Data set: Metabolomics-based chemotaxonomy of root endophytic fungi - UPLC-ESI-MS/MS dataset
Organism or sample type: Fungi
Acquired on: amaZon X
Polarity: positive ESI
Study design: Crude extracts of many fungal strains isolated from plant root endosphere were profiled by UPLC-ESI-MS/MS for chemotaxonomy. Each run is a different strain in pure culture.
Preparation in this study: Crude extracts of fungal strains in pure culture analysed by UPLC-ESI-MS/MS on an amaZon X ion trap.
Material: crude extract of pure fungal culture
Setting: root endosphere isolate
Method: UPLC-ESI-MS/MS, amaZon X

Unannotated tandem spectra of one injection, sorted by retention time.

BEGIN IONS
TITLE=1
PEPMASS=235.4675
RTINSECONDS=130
161.0745 24
173.1798 23
175.1221 37
189.1067 51
191.1479 29
193.0240 20
206.9983 22
215.0912 33
216.0627 13
217.1151 100
END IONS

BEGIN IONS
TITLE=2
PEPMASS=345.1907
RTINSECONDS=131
123.0830 3
169.0455 23
224.9504 5
279.0634 4
309.0095 15
310.0536 4
325.0298 5
325.9973 6
327.0187 100
328.0277 12
END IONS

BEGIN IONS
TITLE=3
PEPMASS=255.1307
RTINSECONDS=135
165.0507 4
181.0585 4
193.0442 22
207.0744 7
209.1353 47
210.0883 6
219.0499 6
235.0692 100
236.0558 10
237.0449 38
END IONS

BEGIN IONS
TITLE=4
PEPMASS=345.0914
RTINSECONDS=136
166.9986 5
169.0312 32
224.9835 9
262.9945 9
308.0067 6
308.9806 20
325.0765 10
326.1194 11
327.0184 100
327.9683 16
END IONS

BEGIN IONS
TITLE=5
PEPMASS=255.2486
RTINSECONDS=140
181.0665 6
191.0775 4
193.0422 18
207.0475 13
209.0974 45
210.0864 5
219.0325 12
235.0599 100
236.0930 17
237.0631 31
END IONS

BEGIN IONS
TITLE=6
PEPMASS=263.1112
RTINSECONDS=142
164.9982 28
189.0396 35
193.0144 26
199.1063 43
217.1199 34
227.1340 43
233.0604 30
235.0992 42
243.0313 30
245.0178 100
END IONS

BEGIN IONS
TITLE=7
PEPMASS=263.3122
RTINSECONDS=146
161.0707 18
165.0415 57
189.0954 14
193.0194 47
199.0553 14
217.0137 38
227.0590 18
233.0054 22
235.0321 22
245.0545 100
END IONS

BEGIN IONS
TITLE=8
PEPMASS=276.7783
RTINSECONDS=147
163.1059 27
205.1062 31
217.1718 49
231.1695 21
233.0454 100
235.0746 22
241.1338 35
247.0332 89
248.0457 17
259.1966 70
END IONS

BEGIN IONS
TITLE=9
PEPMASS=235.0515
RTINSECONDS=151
163.1281 5
165.0592 100
166.0666 9
175.1363 7
176.0533 6
191.0477 29
205.0419 11
207.1229 5
215.0213 19
217.0647 11
END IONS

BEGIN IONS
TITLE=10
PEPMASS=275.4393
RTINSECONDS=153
163.0589 10
165.0764 6
205.0772 25
215.0266 10
229.0670 5
233.0497 100
234.1335 10
247.0540 93
248.0786 6
257.0411 10
END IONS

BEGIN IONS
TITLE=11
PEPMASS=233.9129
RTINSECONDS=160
163.0533 3
165.0425 100
166.0565 5
173.0829 3
175.0630 6
187.0686 3
191.0512 27
192.0959 4
205.0686 19
215.0664 24
END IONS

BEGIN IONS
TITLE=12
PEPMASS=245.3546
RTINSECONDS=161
120.1064 11
135.0580 15
159.0968 15
175.1527 15
199.0645 17
201.0953 19
215.0540 13
217.0637 100
225.0257 12
227.0699 34
END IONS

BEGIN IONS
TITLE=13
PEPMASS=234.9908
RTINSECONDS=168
159.0557 14
163.0747 16
165.0856 100
173.0904 28
175.0719 32
189.1202 38
191.0073 45
205.0832 31
215.0848 67
217.1482 35
END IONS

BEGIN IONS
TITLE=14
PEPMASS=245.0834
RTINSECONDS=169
135.0781 31
157.1333 19
173.1198 35
175.0491 19
197.1296 18
199.0768 46
201.0243 69
215.0542 79
225.0571 100
226.0471 20
END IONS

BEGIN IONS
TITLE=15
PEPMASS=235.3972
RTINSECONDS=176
165.0924 23
173.0630 29
175.0455 39
187.1038 23
189.1087 48
191.1367 31
199.1215 22
207.0691 18
215.1165 65
217.1255 100
END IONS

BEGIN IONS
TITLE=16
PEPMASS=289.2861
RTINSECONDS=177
197.0543 4
215.1035 10
229.0577 8
243.0372 100
244.0953 8
253.0703 4
261.0818 11
270.1068 5
270.9517 43
286.1490 4
END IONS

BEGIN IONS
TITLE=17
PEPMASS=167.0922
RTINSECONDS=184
109.2606 51
133.2057 19
137.0534 81
147.0637 100
149.0820 18
END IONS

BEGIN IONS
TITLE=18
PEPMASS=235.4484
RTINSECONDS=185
161.0943 24
163.1235 34
173.0349 24
175.1029 48
175.9895 20
189.0876 67
193.0720 24
215.1044 39
217.0990 100
219.9783 24
END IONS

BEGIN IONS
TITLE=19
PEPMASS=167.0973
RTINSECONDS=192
118.8036 12
124.1748 12
147.0480 100
147.9288 80
148.9903 81
END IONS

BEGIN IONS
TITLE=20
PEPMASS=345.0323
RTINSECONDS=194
167.1382 9
169.0574 25
279.0186 4
299.0685 4
309.0019 17
325.0515 32
326.0862 7
327.0400 100
327.2390 11
328.0457 25
END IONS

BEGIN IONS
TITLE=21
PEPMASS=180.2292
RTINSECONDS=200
152.1494 100
163.0093 4
END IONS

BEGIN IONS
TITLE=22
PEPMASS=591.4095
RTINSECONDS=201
412.1156 43
413.1288 100
414.1373 10
430.0267 16
431.1068 20
431.7740 11
431.9727 7
432.4120 10
475.3918 9
475.6804 15
END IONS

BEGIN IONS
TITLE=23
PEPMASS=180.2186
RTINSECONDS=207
119.0533 17
134.1152 25
151.0487 100
152.0556 55
162.0533 19
END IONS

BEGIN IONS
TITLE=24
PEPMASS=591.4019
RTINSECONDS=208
411.1054 12
412.0829 34
413.0879 100
414.0911 18
430.0230 14
430.8236 10
431.0177 8
431.2643 9
433.0439 7
475.6502 11
END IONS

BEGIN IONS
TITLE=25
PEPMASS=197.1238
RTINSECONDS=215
111.0703 12
137.0845 15
177.0094 17
179.0845 100
END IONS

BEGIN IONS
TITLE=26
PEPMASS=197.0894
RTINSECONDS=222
132.9889 7
134.0326 16
158.9899 14
165.0528 20
167.1324 53
169.1227 29
171.9235 5
177.0378 100
177.9899 7
179.0707 48
END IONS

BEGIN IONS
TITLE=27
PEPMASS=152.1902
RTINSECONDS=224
123.1159 52
131.8657 100
END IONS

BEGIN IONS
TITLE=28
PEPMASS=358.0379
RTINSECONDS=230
224.9593 37
245.9850 18
274.0025 36
301.9767 32
302.9964 20
329.9382 100
331.0648 33
339.0872 23
341.2506 22
355.9765 37
END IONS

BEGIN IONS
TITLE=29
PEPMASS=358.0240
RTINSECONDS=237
241.7407 39
273.0427 31
273.9996 25
274.9905 24
279.1155 40
301.9680 43
302.9735 30
315.0059 59
330.0137 100
338.1840 22
END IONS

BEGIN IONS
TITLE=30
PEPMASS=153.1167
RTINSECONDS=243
133.1044 100
135.0902 35
END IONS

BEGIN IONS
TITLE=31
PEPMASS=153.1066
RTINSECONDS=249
107.2037 52
133.0845 100
135.0164 17
END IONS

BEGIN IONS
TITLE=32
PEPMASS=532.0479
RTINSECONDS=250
351.9883 31
352.9439 10
357.9469 17
359.0058 5
379.9687 100
380.9480 28
381.9504 5
512.1049 5
513.0384 11
515.0758 6
END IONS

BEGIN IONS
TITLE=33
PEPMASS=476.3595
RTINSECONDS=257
229.1910 11
357.9505 11
429.0354 6
439.9902 7
441.1044 8
445.0474 7
457.0658 23
458.0507 14
459.2073 100
460.2153 27
END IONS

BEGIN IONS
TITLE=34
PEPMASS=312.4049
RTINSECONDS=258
145.0475 12
177.0320 100
178.1054 7
188.0572 5
245.0232 3
275.0368 3
285.0458 3
293.0472 7
294.0153 4
295.9518 7
END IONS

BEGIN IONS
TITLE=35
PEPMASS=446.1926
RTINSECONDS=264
285.9615 6
370.9900 7
387.0456 14
388.0030 8
401.0820 16
402.0284 17
403.0259 24
415.9664 100
416.9685 25
431.0016 12
END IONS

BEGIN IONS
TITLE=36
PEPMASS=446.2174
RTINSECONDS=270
237.9360 7
386.9823 16
399.9729 8
401.0609 12
402.0026 19
403.0262 23
414.0224 9
415.9734 100
416.9789 24
430.9814 12
END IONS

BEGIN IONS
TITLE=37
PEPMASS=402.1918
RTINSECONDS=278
241.9491 37
327.0448 21
343.0110 32
356.0200 35
357.0012 62
358.9542 34
369.9944 50
372.9863 39
386.9730 100
387.9679 22
END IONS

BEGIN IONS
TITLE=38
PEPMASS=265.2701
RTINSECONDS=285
127.0419 5
199.1355 11
201.1102 5
217.0660 6
221.0865 5
227.1029 4
229.1059 12
245.0448 14
247.1155 100
248.1214 5
END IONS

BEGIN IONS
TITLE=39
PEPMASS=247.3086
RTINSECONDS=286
159.0914 25
173.0970 26
189.1046 30
199.0980 24
201.0077 30
203.0467 55
211.0394 32
217.0583 100
227.0345 59
229.0332 67
END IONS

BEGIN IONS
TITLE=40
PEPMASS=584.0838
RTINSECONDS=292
402.0255 37
403.0324 20
414.0130 26
522.0498 100
523.0248 28
540.0442 35
551.9634 73
552.9993 26
565.9976 57
567.0129 33
END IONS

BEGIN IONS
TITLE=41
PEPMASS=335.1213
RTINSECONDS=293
153.0630 10
165.0823 33
231.1333 9
255.0842 28
273.0997 100
274.0997 13
291.0668 16
315.0604 7
317.0670 55
318.0973 6
END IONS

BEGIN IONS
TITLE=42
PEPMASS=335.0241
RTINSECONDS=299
165.0594 40
193.0095 9
231.0905 10
255.0812 32
273.0809 100
274.0961 12
291.1009 11
315.0826 9
317.0611 55
318.0670 9
END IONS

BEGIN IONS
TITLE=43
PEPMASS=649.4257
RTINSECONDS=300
497.1496 10
595.1221 28
596.1533 9
613.1075 100
614.1009 40
615.1161 11
630.1064 10
631.0976 78
632.1032 37
633.0705 39
END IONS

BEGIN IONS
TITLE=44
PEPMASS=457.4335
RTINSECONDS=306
153.0758 6
301.0846 12
319.0604 10
379.0406 19
394.1142 7
397.0883 14
421.1422 6
439.0851 100
440.0783 24
441.0926 14
END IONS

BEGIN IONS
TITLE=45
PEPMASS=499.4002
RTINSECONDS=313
317.1082 3
437.1778 4
439.1180 5
455.1223 5
463.0970 9
465.1313 10
480.0514 7
481.0981 100
482.0869 29
483.0839 22
END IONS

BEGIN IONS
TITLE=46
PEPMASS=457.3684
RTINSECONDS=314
153.0979 6
293.0218 5
301.0799 12
319.0555 13
379.1068 18
397.0755 13
421.0609 6
439.0953 100
440.0565 27
441.0798 14
END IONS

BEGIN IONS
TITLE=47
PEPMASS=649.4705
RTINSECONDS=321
479.1530 8
595.0506 16
596.0863 9
613.1018 77
614.0949 24
615.0805 9
630.1619 12
631.1011 100
632.0475 41
633.0674 22
END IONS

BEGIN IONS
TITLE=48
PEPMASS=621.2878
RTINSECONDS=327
585.0651 7
586.1062 4
587.0908 2
602.0304 3
603.0725 100
604.0259 38
605.0518 10
END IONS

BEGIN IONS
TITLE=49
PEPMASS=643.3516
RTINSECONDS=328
203.1320 7
209.0773 4
322.1785 10
410.8714 8
411.2335 100
412.1985 22
536.2782 7
624.1318 9
625.2580 37
626.2529 11
END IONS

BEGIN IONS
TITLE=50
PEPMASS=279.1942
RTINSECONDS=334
153.0745 15
203.0830 10
219.1034 18
221.0294 100
222.0605 7
261.0723 14
END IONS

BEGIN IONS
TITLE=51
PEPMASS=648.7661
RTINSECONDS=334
483.1003 12
569.0931 15
595.0896 16
611.1085 12
613.1064 65
614.1288 20
629.0872 100
630.1152 51
631.0959 65
632.0845 23
END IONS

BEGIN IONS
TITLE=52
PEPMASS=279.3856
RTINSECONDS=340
153.0358 14
203.0377 9
219.0762 16
220.1343 2
221.0623 100
222.0778 14
261.0656 13
END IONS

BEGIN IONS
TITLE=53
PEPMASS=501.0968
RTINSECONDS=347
285.1074 11
347.0529 3
441.1995 100
442.1846 28
443.2420 4
481.0617 9
482.0836 6
483.0870 15
484.1183 6
485.0948 3
END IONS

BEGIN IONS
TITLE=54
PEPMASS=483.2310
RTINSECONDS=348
301.0776 12
319.0793 6
331.0837 6
405.1468 6
423.0870 7
447.1132 31
448.1122 10
465.1012 100
466.0942 21
467.0817 14
END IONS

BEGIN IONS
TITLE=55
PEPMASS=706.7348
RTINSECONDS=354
380.2614 7
398.2900 31
399.3101 9
560.3314 100
561.2988 38
562.3378 6
687.0504 2
687.9772 2
END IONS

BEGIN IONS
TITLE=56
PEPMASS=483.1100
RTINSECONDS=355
301.0814 13
319.1122 7
423.0988 10
429.1442 8
447.1152 37
448.0866 10
463.0856 20
465.1127 100
466.0999 29
467.0593 10
END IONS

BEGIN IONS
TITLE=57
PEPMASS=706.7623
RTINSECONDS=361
380.3017 8
398.3120 27
399.3426 11
560.3392 100
561.3022 43
562.3473 8
687.1055 20
688.0526 11
688.9013 7
689.1391 8
END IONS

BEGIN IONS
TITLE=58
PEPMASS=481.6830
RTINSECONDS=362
153.0482 9
301.1073 10
317.1018 12
319.0832 7
421.1254 9
435.0836 17
447.1139 27
463.0729 100
464.0724 27
465.0989 60
END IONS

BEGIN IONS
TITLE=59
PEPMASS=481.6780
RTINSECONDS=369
301.0581 14
313.0668 11
319.1185 15
329.0317 35
429.1204 10
437.1068 11
447.0832 48
463.0907 59
464.0886 12
465.1198 100
END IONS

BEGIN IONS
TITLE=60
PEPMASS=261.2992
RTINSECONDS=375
165.1002 4
175.0656 15
190.0506 3
201.0237 4
203.0304 12
204.0901 4
217.0420 5
219.0751 100
231.0699 21
232.1039 4
END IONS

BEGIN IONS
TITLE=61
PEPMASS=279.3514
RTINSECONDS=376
153.0443 15
180.1025 3
203.0405 11
219.0900 19
220.0719 3
221.0626 100
222.0531 9
259.1041 2
261.0489 13
262.1044 3
END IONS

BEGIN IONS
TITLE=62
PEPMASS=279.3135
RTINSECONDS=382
134.1638 5
153.0511 18
180.1075 33
203.0361 11
219.0541 19
220.0079 3
221.0499 100
222.0519 11
259.1505 3
261.0512 17
END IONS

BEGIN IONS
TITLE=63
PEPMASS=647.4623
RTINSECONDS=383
483.1119 18
587.1310 16
595.1049 20
600.0632 19
611.0895 21
613.1072 74
628.0837 43
629.0837 100
630.0974 35
631.1066 48
END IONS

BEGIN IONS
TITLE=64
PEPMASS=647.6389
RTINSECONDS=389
557.3177 22
575.3522 13
585.2308 20
601.2798 15
603.2676 100
604.2754 27
611.2921 11
619.3095 23
629.2847 87
630.3006 23
END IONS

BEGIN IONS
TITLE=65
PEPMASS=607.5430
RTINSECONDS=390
322.1041 2
393.1883 3
476.2312 13
477.2417 5
563.2835 2
571.2749 3
589.2811 100
590.2735 32
591.3232 7
END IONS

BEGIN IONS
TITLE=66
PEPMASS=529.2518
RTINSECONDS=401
285.1083 8
335.0907 11
347.0914 11
441.2291 100
442.2414 25
457.1684 6
479.0859 12
509.2881 10
510.2215 14
511.1143 17
END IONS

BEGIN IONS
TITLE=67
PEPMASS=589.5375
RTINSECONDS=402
181.1585 9
209.1012 20
268.1126 9
294.1619 8
322.1606 100
323.1001 16
381.1963 24
393.1764 73
394.1647 7
571.1052 6
END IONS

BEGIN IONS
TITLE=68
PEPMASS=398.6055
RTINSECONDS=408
133.0657 41
143.1329 23
157.1292 38
253.1511 100
255.1789 23
261.1462 24
327.2427 34
352.8056 40
382.2885 49
383.3069 47
END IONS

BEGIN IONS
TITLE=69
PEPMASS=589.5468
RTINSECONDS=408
181.1259 10
209.1225 31
268.1506 14
322.1633 100
323.1236 21
381.1807 20
393.1951 82
394.1876 10
571.1575 10
573.0823 10
END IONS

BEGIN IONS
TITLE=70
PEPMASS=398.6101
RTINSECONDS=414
157.0515 17
233.0785 9
253.1851 10
352.7172 11
353.0256 100
353.9780 25
357.1073 8
379.1282 15
381.1063 27
383.3325 11
END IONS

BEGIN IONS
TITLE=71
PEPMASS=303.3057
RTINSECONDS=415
137.0592 13
165.0488 100
166.0819 6
177.0688 12
179.0453 4
239.0874 5
259.0934 83
260.1406 10
285.1436 97
286.1001 20
END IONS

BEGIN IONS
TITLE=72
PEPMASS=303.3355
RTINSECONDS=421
137.0851 14
153.0872 4
165.0511 100
166.0155 7
177.0509 8
257.1552 4
259.1132 90
260.0695 15
285.1083 97
286.1413 18
END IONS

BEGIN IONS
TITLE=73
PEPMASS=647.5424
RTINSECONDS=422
557.3193 17
585.2770 11
601.3319 14
603.2603 100
604.2866 23
605.3171 9
611.2515 9
619.2947 12
629.2762 57
630.2917 16
END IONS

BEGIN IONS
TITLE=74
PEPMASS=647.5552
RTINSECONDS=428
557.3235 22
585.2614 20
601.2577 14
603.2908 100
604.2754 33
611.2208 13
619.3557 15
629.2748 91
630.2892 26
631.2016 22
END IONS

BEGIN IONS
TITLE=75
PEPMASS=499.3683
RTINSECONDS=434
285.1347 6
325.1488 5
437.1701 100
438.1710 32
439.2342 6
455.1939 41
456.1678 9
463.1316 8
481.1455 30
482.0932 10
END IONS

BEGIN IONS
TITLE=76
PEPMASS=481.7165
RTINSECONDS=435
285.1349 11
391.1972 22
435.1276 79
436.1895 17
437.1524 21
447.1087 41
449.1762 21
463.1211 72
464.1453 18
465.1330 100
END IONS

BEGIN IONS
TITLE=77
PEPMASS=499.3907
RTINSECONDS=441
285.1754 45
286.1240 9
419.1761 8
437.1903 100
438.1573 26
455.1789 34
456.1538 11
463.1449 10
481.1224 58
482.1255 18
END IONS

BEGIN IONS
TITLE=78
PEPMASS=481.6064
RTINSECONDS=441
325.1187 25
395.1883 23
419.1404 23
421.1519 29
435.1680 17
437.1848 21
449.1808 15
463.1432 100
464.1217 22
465.1204 24
END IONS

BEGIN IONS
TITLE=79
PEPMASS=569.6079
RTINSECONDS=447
353.1896 17
354.1840 3
509.2571 100
510.2275 34
511.1954 4
END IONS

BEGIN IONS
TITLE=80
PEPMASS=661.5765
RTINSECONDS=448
497.0392 22
617.2611 100
618.3179 27
625.1065 20
626.2347 20
627.1489 20
642.0959 32
643.1710 95
644.2747 36
645.1323 56
END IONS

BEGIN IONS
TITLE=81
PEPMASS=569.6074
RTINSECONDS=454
353.2344 16
354.1854 2
509.2798 100
510.2724 28
511.2630 6
END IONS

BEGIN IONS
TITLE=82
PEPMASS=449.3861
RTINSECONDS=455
165.0633 10
191.0685 58
283.0895 12
285.1213 64
286.1079 10
297.1523 14
403.1768 12
421.1448 28
431.1580 100
432.1185 25
END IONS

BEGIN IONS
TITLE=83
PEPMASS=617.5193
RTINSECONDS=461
181.1628 8
209.1356 16
294.1288 6
322.1556 93
323.1477 17
393.2346 29
394.2190 8
409.2318 14
421.2094 100
422.2101 13
END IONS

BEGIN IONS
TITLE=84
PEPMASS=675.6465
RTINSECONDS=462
585.3320 26
603.3096 8
613.2779 14
629.3478 16
631.3270 100
632.3356 35
639.3010 11
647.3537 13
657.3052 69
658.3348 28
END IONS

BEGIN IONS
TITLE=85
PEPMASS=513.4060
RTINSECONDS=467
438.1961 5
463.1562 90
464.1725 36
465.1306 7
481.1081 71
482.1283 21
483.1352 4
495.1537 100
496.1372 26
497.1121 6
END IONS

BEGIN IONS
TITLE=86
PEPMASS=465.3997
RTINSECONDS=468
165.0410 13
191.0832 34
283.1294 10
285.1342 47
297.0508 10
325.1179 100
326.1261 24
447.1292 62
448.1423 15
449.1522 72
END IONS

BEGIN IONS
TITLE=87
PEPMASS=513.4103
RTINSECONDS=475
411.1303 13
463.1689 83
464.1293 19
465.1069 7
481.1260 80
482.1237 13
483.1296 5
495.1270 100
496.1426 35
497.1165 7
END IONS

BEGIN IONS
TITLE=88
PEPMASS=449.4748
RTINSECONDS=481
165.0359 16
191.0731 81
245.1341 15
283.1658 18
285.1179 100
286.1553 25
297.1321 26
421.1534 22
431.1522 89
432.1510 27
END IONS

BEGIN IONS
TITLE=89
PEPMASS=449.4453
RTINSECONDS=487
177.0881 12
191.0611 55
283.1389 16
285.1400 100
286.1431 16
297.1044 13
403.1536 17
421.1552 31
431.1485 82
432.1705 20
END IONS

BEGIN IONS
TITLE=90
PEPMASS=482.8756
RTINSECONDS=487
285.1464 34
395.1882 100
396.2051 20
421.1641 74
422.1931 28
437.2158 32
439.1640 21
463.1338 30
465.1307 74
466.1142 16
END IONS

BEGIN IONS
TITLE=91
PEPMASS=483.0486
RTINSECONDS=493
285.1233 31
395.2231 98
421.1884 86
422.1874 30
437.1730 60
439.2002 21
463.1530 82
464.1121 28
465.1208 100
466.1024 28
END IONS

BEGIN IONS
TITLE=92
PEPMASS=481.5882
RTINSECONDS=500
165.0884 25
177.0363 25
191.0675 74
393.1654 78
395.1804 66
411.1798 72
421.1561 100
437.1269 28
449.1750 37
463.1396 61
END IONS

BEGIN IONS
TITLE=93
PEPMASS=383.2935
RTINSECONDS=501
309.0577 10
323.0830 10
323.9598 7
337.0583 44
340.0499 8
341.0050 15
354.0560 19
355.0595 100
356.0749 15
365.0553 26
END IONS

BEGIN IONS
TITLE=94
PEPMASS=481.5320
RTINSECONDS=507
191.0685 5
285.1438 3
395.1440 4
421.1446 13
437.1773 5
449.2094 11
450.1688 3
463.1564 100
464.1255 31
465.1503 7
END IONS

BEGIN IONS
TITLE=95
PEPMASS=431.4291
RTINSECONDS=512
191.0811 56
231.1133 43
233.0386 30
285.1869 35
375.1289 44
385.0798 40
403.1159 100
404.1594 45
413.2198 53
415.2033 91
END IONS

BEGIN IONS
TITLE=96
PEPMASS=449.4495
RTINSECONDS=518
191.0487 13
283.1186 3
285.1501 24
286.1805 4
297.0951 4
403.1682 3
421.1978 7
431.1545 100
432.1377 25
433.0846 3
END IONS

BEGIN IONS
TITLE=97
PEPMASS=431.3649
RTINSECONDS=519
191.0303 21
213.1115 19
265.0947 16
285.1210 36
375.2026 34
385.1461 15
403.1821 69
412.2660 100
413.2283 59
415.1484 83
END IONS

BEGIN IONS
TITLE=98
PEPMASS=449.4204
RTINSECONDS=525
165.0648 6
191.1020 23
247.2028 8
285.1473 36
297.1652 8
403.1625 6
421.1905 21
429.3068 12
431.1560 100
432.1161 28
END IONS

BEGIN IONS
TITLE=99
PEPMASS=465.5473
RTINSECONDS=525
191.0747 8
285.1505 12
419.1159 4
421.1862 9
422.1655 3
431.1265 5
446.2988 5
447.1755 18
448.1547 7
449.1514 100
END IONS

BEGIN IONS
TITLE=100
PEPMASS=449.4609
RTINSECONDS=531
163.0951 14
191.0448 44
203.0894 11
285.1279 100
286.1512 17
297.1119 17
421.1823 29
422.1584 11
431.1202 63
432.1153 13
END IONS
